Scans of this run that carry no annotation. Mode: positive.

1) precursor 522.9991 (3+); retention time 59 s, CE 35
133.0852; 51
173.4576; 100
173.4666; 26
177.1110; 28
199.1244; 13
221.1373; 11
233.9637; 9
241.8909; 10
266.7173; 11
287.5074; 10
353.2177; 11
357.2698; 12
359.6495; 12
375.0841; 11
554.5698; 12
629.3270; 12
631.5001; 11
692.5938; 11

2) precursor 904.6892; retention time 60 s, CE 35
108.9095; 44
116.1441; 43
133.0851; 100
136.9961; 56
140.8834; 54
162.1329; 59
165.1727; 62
197.1263; 59
227.1032; 69
311.9424; 65
329.2885; 76
329.9085; 74
331.8048; 66
397.4091; 76
427.3307; 72
810.1106; 67
887.1522; 76

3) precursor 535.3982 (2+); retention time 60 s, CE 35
133.0850; 53
133.3205; 14
141.4781; 14
146.7328; 14
159.1620; 15
173.4589; 100
177.1116; 34
199.1252; 18
228.5054; 17
246.9322; 16
249.0898; 17
251.2779; 20
280.7939; 19
354.6535; 18
533.4669; 19
553.5427; 20
567.7408; 20
760.3553; 19

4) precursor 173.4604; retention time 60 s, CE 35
56.9741; 95
65.9277; 97
84.0605; 87
137.9218; 100

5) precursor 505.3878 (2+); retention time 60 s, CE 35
133.0852; 96
173.4537; 27
173.4631; 100
177.1111; 49
196.7209; 15
199.1232; 14
221.1376; 22
228.0940; 13
236.1726; 14
239.1501; 16
297.2291; 14
309.1880; 16
359.2086; 15
362.2206; 32
370.6755; 15
397.3172; 15
503.3038; 21
805.6797; 18

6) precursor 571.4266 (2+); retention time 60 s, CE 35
133.0851; 97
134.0887; 15
156.3434; 12
167.0148; 14
173.4563; 100
173.4658; 70
177.1113; 48
199.1236; 16
221.1382; 17
243.7366; 14
309.1904; 14
316.2036; 14
439.3430; 15
449.3194; 18
588.4460; 15
638.7252; 18
811.0990; 16
869.3831; 17

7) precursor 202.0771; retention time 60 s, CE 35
80.0727; 4
123.1036; 3
150.0807; 4
202.0768; 100

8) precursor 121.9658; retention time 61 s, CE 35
59.9319; 58
80.0488; 100
112.8641; 65

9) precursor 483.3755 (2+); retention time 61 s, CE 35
130.8211; 32
133.0850; 100
163.0353; 31
173.4617; 99
173.7346; 32
177.1111; 77
182.9911; 34
193.1338; 34
197.8779; 36
198.5558; 35
208.9533; 33
266.5208; 40
302.5055; 35
309.7981; 37
328.8522; 41
333.7282; 43
397.6484; 44
924.0174; 43

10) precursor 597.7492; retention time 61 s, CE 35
89.0592; 100
121.1188; 25
133.0853; 58
177.1114; 31
286.8473; 29
289.8779; 29
309.9826; 28
405.7120; 32
496.9567; 32
502.9817; 33
520.9956; 28
566.3802; 29
590.4272; 32

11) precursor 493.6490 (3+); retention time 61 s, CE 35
133.0847; 27
143.3362; 9
145.7271; 12
147.3224; 10
154.5818; 11
160.3099; 10
173.4575; 100
173.4667; 30
177.1112; 15
209.5546; 13
217.3769; 10
221.1376; 19
222.5910; 10
318.7897; 15
374.2651; 11
541.2956; 15
715.6700; 14

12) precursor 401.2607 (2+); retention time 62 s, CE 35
89.0592; 19
95.4444; 6
104.0704; 7
114.6729; 9
124.7230; 8
127.7183; 8
133.0852; 28
150.1328; 10
153.1059; 9
173.4613; 100
243.1741; 12
307.0501; 11
335.9374; 11
336.0337; 11

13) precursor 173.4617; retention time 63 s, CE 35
52.7913; 9
57.4697; 9
67.1007; 11
68.6541; 9
75.3937; 10
85.3486; 11
88.5251; 11
100.0059; 10
112.9142; 9
117.2751; 11
119.7179; 11
120.4652; 9
156.7675; 10
165.2447; 10
173.4624; 100

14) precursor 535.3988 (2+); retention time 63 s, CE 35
106.8487; 8
108.2271; 11
114.3304; 10
133.0851; 32
143.4992; 9
149.7303; 9
162.3029; 10
172.5057; 10
173.4595; 100
173.4696; 19
177.1115; 15
197.0814; 12
224.2201; 13
471.7944; 15
489.8042; 18
538.9320; 13
874.4757; 14
1001.6743; 16

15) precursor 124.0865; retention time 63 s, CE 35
50.8980; 13
96.0439; 19
112.0386; 21
122.1000; 14
124.0862; 100

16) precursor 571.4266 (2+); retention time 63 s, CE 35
133.0852; 100
134.0886; 14
152.9323; 15
158.8915; 19
159.3599; 16
162.1851; 13
173.4566; 33
173.4653; 32
177.1113; 67
199.1245; 40
200.1275; 17
221.1375; 38
294.8015; 16
309.5292; 17
437.3673; 20
636.3839; 18
680.4202; 20
1025.3108; 20

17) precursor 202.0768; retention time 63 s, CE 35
64.0841; 3
84.9173; 3
202.0768; 100

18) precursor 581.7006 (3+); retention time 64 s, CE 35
146.3619; 6
161.8809; 7
173.4582; 100
173.4676; 15
177.1114; 16
197.4481; 7
204.0166; 8
204.9310; 6
215.9609; 6
221.1372; 10
250.9121; 8
281.2940; 16
282.2779; 37
299.3034; 8
324.0717; 7
410.9403; 7
537.5341; 36
1362.7332; 8

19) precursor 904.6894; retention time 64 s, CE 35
103.1064; 30
126.8793; 37
133.0850; 100
158.8404; 42
206.1523; 48
227.2601; 69
256.1656; 50
259.9801; 57
354.8762; 54
360.1783; 49
438.7548; 59
512.0737; 55
597.1082; 63
861.5717; 65

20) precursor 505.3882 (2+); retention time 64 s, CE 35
133.0851; 100
145.3532; 12
155.0982; 15
169.1741; 13
173.4630; 91
177.1113; 37
180.2825; 13
199.1244; 18
221.1369; 22
274.2151; 14
327.6393; 12
329.2224; 13
357.1010; 13
362.2218; 34
379.9026; 13
500.4835; 14
503.3050; 12
998.8186; 13

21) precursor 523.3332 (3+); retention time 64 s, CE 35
133.0852; 42
137.9659; 10
164.6172; 9
173.4604; 100
177.1111; 28
199.1245; 14
221.1378; 20
247.7020; 12
296.2497; 11
296.8119; 12
342.3480; 11
410.9886; 11
982.0486; 15
1200.4425; 14

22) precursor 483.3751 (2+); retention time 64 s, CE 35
102.7843; 21
104.5793; 18
121.2434; 24
133.0851; 100
134.8284; 23
157.8391; 24
173.4608; 74
177.1109; 34
187.9841; 27
230.0237; 31
283.8433; 31
340.2089; 44
395.8286; 32
399.6147; 31
425.2382; 39
440.2389; 30
699.5320; 34
921.3259; 36

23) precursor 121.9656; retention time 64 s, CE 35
94.0647; 100
97.8993; 80
99.9567; 94

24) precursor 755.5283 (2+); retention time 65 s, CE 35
133.0851; 27
149.1846; 7
173.4596; 100
198.2163; 7
221.1372; 9
244.1100; 10
301.6855; 6
324.5950; 7
360.3534; 7
401.0018; 8
449.3741; 10
531.1981; 8
614.5944; 8
845.8244; 8
988.2643; 8
1097.7677; 8
1134.1310; 9
1474.9998; 9

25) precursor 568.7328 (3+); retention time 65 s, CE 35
147.3481; 63
147.3568; 79
147.3655; 71
147.3733; 69
173.4630; 90
177.1111; 100
188.6620; 37
322.5786; 43
329.4256; 50
338.5071; 43
407.7153; 43
429.7919; 40
551.4474; 81
602.8732; 38
603.1774; 41
603.5751; 42
862.7761; 44
995.2870; 58

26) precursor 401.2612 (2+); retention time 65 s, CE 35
89.0592; 38
94.1595; 25
98.0656; 26
99.8727; 25
105.2305; 24
108.5179; 23
114.7621; 23
133.0853; 59
155.0983; 48
173.4615; 100
225.1748; 38
387.5233; 41
452.0000; 45
490.4452; 38
589.7471; 40
643.3367; 47
747.8697; 39
775.6390; 40

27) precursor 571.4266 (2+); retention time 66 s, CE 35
114.7190; 11
117.0904; 16
122.9094; 10
133.0851; 100
150.7277; 12
173.4566; 99
173.4658; 60
177.1111; 54
182.7886; 15
185.4598; 14
189.8518; 15
221.1374; 31
247.4008; 15
260.8384; 17
317.0294; 14
644.0893; 16
784.7421; 16

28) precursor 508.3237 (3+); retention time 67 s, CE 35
133.0850; 75
147.3310; 20
147.3399; 27
147.3489; 31
147.3583; 46
147.3678; 33
147.3763; 20
173.4584; 42
177.1112; 40
190.1900; 22
221.1369; 29
286.9544; 26
342.1709; 21
431.5772; 22
491.4292; 100
689.5723; 24
859.6914; 28
1062.1471; 23

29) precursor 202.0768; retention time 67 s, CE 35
55.3788; 3
78.4656; 3
129.4860; 3
134.2451; 3
162.3116; 3
173.4552; 6
173.4637; 5
175.9484; 3
193.5995; 3
202.0767; 100

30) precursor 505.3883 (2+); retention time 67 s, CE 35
102.0671; 10
129.0369; 10
133.0851; 100
173.4551; 56
173.4647; 94
177.1114; 36
177.3119; 12
210.6053; 13
221.1375; 16
243.1515; 12
341.3398; 13
362.2212; 45
511.8481; 14
520.2429; 13
547.3300; 22
568.2908; 16
591.3533; 18
635.3860; 15

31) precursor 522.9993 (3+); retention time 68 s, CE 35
133.0852; 100
156.2000; 14
162.9061; 17
164.7715; 15
167.3580; 21
171.8167; 14
173.4605; 34
176.7892; 18
177.1112; 32
199.1239; 24
221.1372; 44
222.9458; 18
226.9854; 16
243.1501; 21
247.9943; 22
435.5660; 22
571.6092; 21
624.5528; 19

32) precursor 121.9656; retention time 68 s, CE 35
60.9293; 77
80.0490; 100
94.0648; 80
108.0108; 82

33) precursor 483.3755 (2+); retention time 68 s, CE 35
99.3579; 5
111.9180; 5
112.2956; 7
133.0852; 23
133.3098; 7
173.4617; 100
184.4941; 7
214.9004; 9
245.5189; 9
322.8848; 9
340.2072; 11
346.1543; 9
429.2699; 9
771.3107; 9

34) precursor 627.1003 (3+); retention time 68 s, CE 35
173.4591; 100
173.4680; 18
289.5369; 8
290.5463; 8
305.2178; 9
388.6400; 8
395.3667; 11
622.4639; 10
719.5917; 11
809.6023; 9
834.9542; 10
933.4370; 10
1035.1298; 9
1045.2903; 9
1275.6006; 10
1418.7939; 10
1528.4474; 10

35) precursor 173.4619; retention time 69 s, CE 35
52.1765; 10
53.7796; 8
59.3782; 10
59.5482; 9
60.4263; 9
60.6401; 10
69.3015; 9
69.3036; 10
82.3923; 8
95.1351; 9
173.4604; 100

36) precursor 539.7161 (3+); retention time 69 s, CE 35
153.0269; 10
158.7344; 10
164.3282; 10
165.2415; 11
173.4592; 100
173.4696; 21
177.1110; 19
183.7943; 11
186.8433; 11
208.9110; 12
276.5841; 15
454.6095; 12
460.5737; 13
709.4149; 15
790.3877; 12
810.8187; 13
840.6852; 14
1453.2883; 14

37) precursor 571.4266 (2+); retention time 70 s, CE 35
133.0853; 72
173.4577; 100
173.4670; 26
177.1110; 36
189.1681; 14
221.1368; 17
221.6389; 15
243.1502; 15
272.4738; 15
294.8946; 15
327.2325; 14
401.7104; 13
428.7608; 16
486.3842; 17
594.0461; 15
680.4084; 15
683.8530; 14
753.3686; 20

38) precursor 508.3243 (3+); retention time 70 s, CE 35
133.0853; 33
152.8357; 6
153.0142; 8
155.0980; 8
166.6767; 8
173.4598; 100
173.7640; 9
177.1115; 18
199.1245; 9
221.1375; 15
230.7976; 9
265.1643; 8
445.7374; 9
458.1999; 8
491.4295; 46
754.2560; 10

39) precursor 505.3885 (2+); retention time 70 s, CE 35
102.0670; 11
116.1786; 13
117.0903; 21
133.0852; 86
134.8694; 10
173.4568; 100
173.4663; 47
177.1115; 35
209.7274; 12
221.1371; 35
276.9748; 13
300.9112; 13
362.2201; 21
371.2479; 12
591.3561; 18
683.1370; 16
764.4330; 14
771.5630; 13

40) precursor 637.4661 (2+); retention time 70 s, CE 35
124.1374; 7
133.0850; 21
143.5151; 6
144.2823; 7
152.0214; 8
173.4593; 100
269.6685; 8
286.7429; 9
297.0616; 8
305.8137; 9
309.1908; 10
344.8788; 10
837.1350; 10
837.2211; 11
1237.0177; 9

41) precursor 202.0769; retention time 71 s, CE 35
62.8195; 3
69.4044; 3
70.8472; 3
87.1394; 3
102.6627; 3
108.3101; 3
113.5300; 3
130.3127; 3
140.6100; 3
154.4554; 3
157.6964; 3
173.4579; 45
173.4674; 10
194.1852; 3
202.0767; 100

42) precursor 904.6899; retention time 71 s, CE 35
95.9247; 39
96.9210; 44
112.0898; 43
133.0854; 52
143.1053; 63
165.1909; 61
214.0957; 66
216.0786; 72
424.0870; 100

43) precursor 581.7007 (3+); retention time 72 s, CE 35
147.3416; 17
147.3505; 20
147.3582; 29
147.3681; 15
173.4606; 35
177.1119; 17
232.9208; 16
281.2937; 33
282.2780; 74
299.3036; 28
521.7296; 15
537.5332; 100
662.6293; 15
669.0475; 17
791.3336; 19
1190.5342; 15
1191.3566; 15
1249.4739; 18

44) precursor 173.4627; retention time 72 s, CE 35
51.9007; 16
53.2946; 14
58.0929; 16
63.3217; 18
80.1978; 22
124.5180; 17
153.9515; 15
173.4646; 100

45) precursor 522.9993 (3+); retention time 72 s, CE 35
131.0696; 11
133.0851; 38
139.3346; 12
173.4555; 80
173.4650; 100
177.1110; 18
180.8652; 12
181.9817; 13
199.1242; 15
212.9908; 14
228.5451; 15
241.0989; 12
340.7461; 16
413.1877; 15
462.8210; 14
664.0295; 16
889.2208; 16
1449.1873; 16

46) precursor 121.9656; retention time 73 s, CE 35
51.6206; 72
51.7253; 86
57.4040; 92
61.2137; 87
62.6919; 81
74.3623; 81
78.8401; 100
79.4825; 91
79.7907; 96
82.7856; 80
88.2134; 83
90.6770; 94
104.2437; 80
104.2608; 77
111.5371; 81

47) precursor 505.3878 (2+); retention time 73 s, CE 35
133.0852; 95
173.4550; 52
173.4644; 100
177.1112; 56
183.8270; 15
199.1238; 18
221.1375; 49
245.4725; 17
312.2834; 16
346.8114; 16
362.2220; 21
362.7209; 16
378.4521; 16
397.2411; 15
415.4115; 15
480.2913; 14
542.3651; 18
1001.0974; 17

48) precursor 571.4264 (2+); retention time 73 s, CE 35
126.7503; 9
133.0851; 100
134.0886; 15
147.4113; 12
152.9515; 10
173.4549; 40
173.4639; 100
177.1111; 34
207.6381; 14
220.8818; 12
221.1375; 17
346.0373; 13
360.1887; 12
456.9855; 12
504.6546; 17
603.8341; 13
672.5120; 13
686.2432; 15

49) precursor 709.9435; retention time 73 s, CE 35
88.8769; 14
89.0597; 100
106.9815; 14
133.0861; 81
177.1122; 22
221.1389; 23
334.0619; 15
368.0972; 13
440.2076; 36
454.5101; 16
478.3152; 15
495.2687; 24
496.2713; 47
519.7272; 14
552.3321; 32
608.3963; 30
664.4603; 63

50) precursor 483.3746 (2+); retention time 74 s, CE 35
131.9547; 30
133.0849; 100
147.3430; 53
147.3535; 56
147.3636; 62
147.3730; 36
166.8629; 37
173.4554; 32
173.4626; 64
177.1112; 45
183.7128; 37
197.2494; 34
220.4230; 32
273.9586; 36
283.1732; 48
384.8516; 39
433.0779; 40
674.7100; 36

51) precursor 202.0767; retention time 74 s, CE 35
77.9933; 3
79.0377; 3
128.0862; 3
148.8120; 3
202.0767; 100

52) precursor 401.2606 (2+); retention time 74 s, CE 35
89.0592; 72
133.0851; 74
147.3373; 57
147.3451; 77
147.3557; 67
147.3650; 85
147.3835; 70
161.8841; 51
162.6240; 47
173.4562; 52
173.4637; 100
196.5955; 56
213.6731; 48
256.3721; 50
509.3474; 54
540.3623; 64
722.8330; 61
735.3588; 68

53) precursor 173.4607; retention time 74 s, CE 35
64.3506; 14
97.6787; 12
112.4192; 14
118.1828; 12
135.9874; 13
173.4590; 100

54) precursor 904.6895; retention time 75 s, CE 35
95.0103; 23
99.0266; 25
133.0852; 100
176.9131; 44
407.3188; 43
427.6907; 45
463.1352; 43
483.3734; 49
490.4737; 43
572.9352; 58
616.3662; 49

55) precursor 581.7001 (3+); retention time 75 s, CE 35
173.4581; 100
173.9933; 13
177.1115; 23
199.4421; 13
249.2326; 14
282.2778; 44
285.3506; 14
287.1811; 14
395.4316; 15
450.0230; 13
455.2718; 15
477.8859; 14
500.7449; 13
537.5324; 55
639.1302; 15
645.0659; 15
777.1981; 14
1122.6060; 14

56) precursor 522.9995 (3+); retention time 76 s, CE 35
133.0852; 63
173.4515; 29
173.4619; 100
177.1114; 19
197.4015; 14
221.1376; 27
234.9347; 18
257.2002; 15
274.3506; 14
293.4581; 16
318.9335; 18
367.4157; 14
376.3068; 15
627.3781; 15
769.6496; 17
893.1094; 20
964.6151; 15
1152.0859; 17

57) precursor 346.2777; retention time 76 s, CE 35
75.0256; 76
83.9617; 19
93.0360; 84
99.9608; 18
117.0723; 39
199.8198; 20
199.8325; 20
262.8143; 29
284.0923; 20
304.2289; 100

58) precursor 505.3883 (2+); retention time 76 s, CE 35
117.0904; 15
133.0851; 63
173.4629; 100
177.1111; 53
199.1237; 14
203.0428; 12
221.1371; 21
232.3172; 12
243.1505; 14
282.1674; 12
283.1742; 13
362.2208; 26
496.8760; 14
564.3536; 13
591.3536; 16
608.3840; 14
625.6094; 13
898.4083; 13

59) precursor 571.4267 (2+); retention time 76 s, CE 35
133.0851; 100
134.0885; 14
172.1483; 13
173.4551; 48
173.4646; 98
175.4296; 14
177.1115; 37
194.0476; 13
210.2316; 15
219.2353; 15
222.5004; 13
278.4634; 14
354.0056; 14
361.8536; 14
408.5225; 15
461.4075; 15
480.2285; 16
563.4159; 23

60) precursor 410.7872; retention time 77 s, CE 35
66.0739; 97
128.9936; 94
135.9054; 78
229.0668; 81
239.7399; 87
270.2288; 85
291.7660; 92
301.1242; 89
341.9753; 100

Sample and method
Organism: Homo sapiens
Instrument: Obitrap ID-X Tribrid
Study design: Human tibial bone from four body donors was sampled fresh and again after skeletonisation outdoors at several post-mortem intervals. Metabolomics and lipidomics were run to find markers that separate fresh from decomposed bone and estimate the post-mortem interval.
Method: HILIC, positive ESI, metabolomics
Clinical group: deceased body donor
Material: tibial bone
Decomposition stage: Fresh
Time: 2-10 days (fresh, pre-placement)
Study: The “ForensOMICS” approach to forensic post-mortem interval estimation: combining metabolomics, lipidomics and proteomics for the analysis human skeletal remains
